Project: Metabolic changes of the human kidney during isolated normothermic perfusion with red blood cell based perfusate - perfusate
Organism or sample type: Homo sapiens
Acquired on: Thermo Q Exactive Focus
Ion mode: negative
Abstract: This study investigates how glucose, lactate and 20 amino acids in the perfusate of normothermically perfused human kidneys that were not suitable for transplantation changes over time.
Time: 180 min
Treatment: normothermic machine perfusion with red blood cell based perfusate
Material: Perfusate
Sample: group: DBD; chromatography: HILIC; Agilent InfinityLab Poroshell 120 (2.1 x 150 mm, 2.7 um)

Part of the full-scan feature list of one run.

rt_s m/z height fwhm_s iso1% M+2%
763 143.071 6.9e4 8 - -
763 511.107 6.3e4 2 - -
763 177.983 5.7e4 11 - -
763 311.085 4.9e4 10 - -
763 90.028 4.7e4 4 - -
763 630.912 4.2e4 2 - -
763 129.092 6.2e4 7 - -
763 354.924 5.5e4 6 - -
764 506.006 1.5e5 32 - -
764 280.968 5.4e4 22 - -
764 293.926 5.1e4 9 - -
764 652.896 4.3e4 3 - -
764 370.077 1.0e5 13 - -
764 386.884 9.7e4 14 - -
764 98.967 5.9e4 12 - -
764 354.891 4.8e4 12 - -
764 135.045 4.8e4 18 - -
764 139.804 4.8e4 4 - -
764 302.947 4.6e4 5 - -
764 178.980 4.6e4 3 - -
764 164.978 1.4e5 32 - -
764 162.978 6.1e4 9 - -
765 369.084 1.9e5 19 - -
765 198.965 1.4e5 19 - -
765 342.894 1.1e5 14 - -
765 376.906 6.6e4 5 - -
765 428.932 4.9e4 4 - -
765 659.986 4.4e4 3 - -
765 364.902 4.3e4 6 - -
765 474.046 3.9e4 3 - -
765 117.055 3.8e4 16 - -
765 534.835 3.6e4 7 - -
765 681.968 6.4e4 8 - -
765 341.919 3.8e4 3 - -
765 480.903 3.7e4 5 - -
765 205.974 8.3e4 3 - -
766 418.870 6.0e4 8 - -
766 725.931 5.0e4 3 - -
766 80.012 1.8e5 33 - -
766 293.175 3.6e4 10 - -
766 135.030 3.2e4 4 - -
766 227.101 3.2e4 2 - -
766 287.081 1.7e5 7 - -
766 140.981 1.4e5 2 - -
767 132.868 1.1e5 18 - -
767 317.976 5.0e4 8 - -
767 134.865 4.2e4 14 - -
767 138.999 3.6e4 2 - -
767 312.879 3.6e4 3 - -
767 354.924 3.5e4 6 - -
767 142.245 3.4e4 4 - -
767 188.939 2.1e5 18 - -
767 228.931 2.1e5 15 - -
767 159.077 9.8e4 20 - -
767 224.166 3.6e4 2 - -
767 165.951 6.4e4 9 - -
767 254.371 6.0e4 10 - -
767 179.056 4.2e4 7 - -
767 414.087 4.0e4 2 - -
767 392.937 3.0e4 3 - -
768 171.027 4.6e4 2 - -
768 253.217 4.1e4 2 - -
768 157.994 7.6e4 8 - -
768 272.922 5.9e4 7 - -
768 119.001 4.4e4 4 - -
768 127.996 3.8e4 5 - -
769 175.017 2.5e5 5 - -
769 250.144 5.7e4 18 - -
769 206.950 3.9e4 6 - -
769 314.908 2.3e5 20 - -
769 182.988 1.7e5 23 - -
769 157.087 1.1e5 448 - -
769 287.396 6.2e4 6 - -
769 430.849 3.3e4 5 - -
769 201.122 3.2e4 2 - -
770 254.961 4.3e4 9 - -
770 236.971 3.0e4 6 - -
770 122.967 2.9e4 2 - -
770 178.963 4.2e4 8 - -
770 178.980 3.5e4 8 - -
770 315.254 3.4e4 9 - -
770 119.061 2.9e4 3 - -
770 197.013 6.9e4 2 - -
770 214.910 3.8e4 26 - -
770 256.905 3.6e4 16 - -
770 486.020 3.2e4 17 - -
770 85.999 3.0e4 2 - -
770 116.962 2.9e4 8 - -
771 119.069 5.2e4 15 - -
771 164.011 4.7e4 13 - -
771 221.104 4.4e4 65 - -
771 125.900 3.8e4 7 - -
771 140.009 3.7e4 6 - -
771 308.900 3.4e4 24 - -
771 138.999 2.8e4 2 - -
771 370.060 1.7e5 29 - -
771 233.154 1.1e5 53 - -
771 151.040 3.9e4 9 - -
771 156.894 4.7e4 15 - -
771 474.045 3.6e4 9 - -
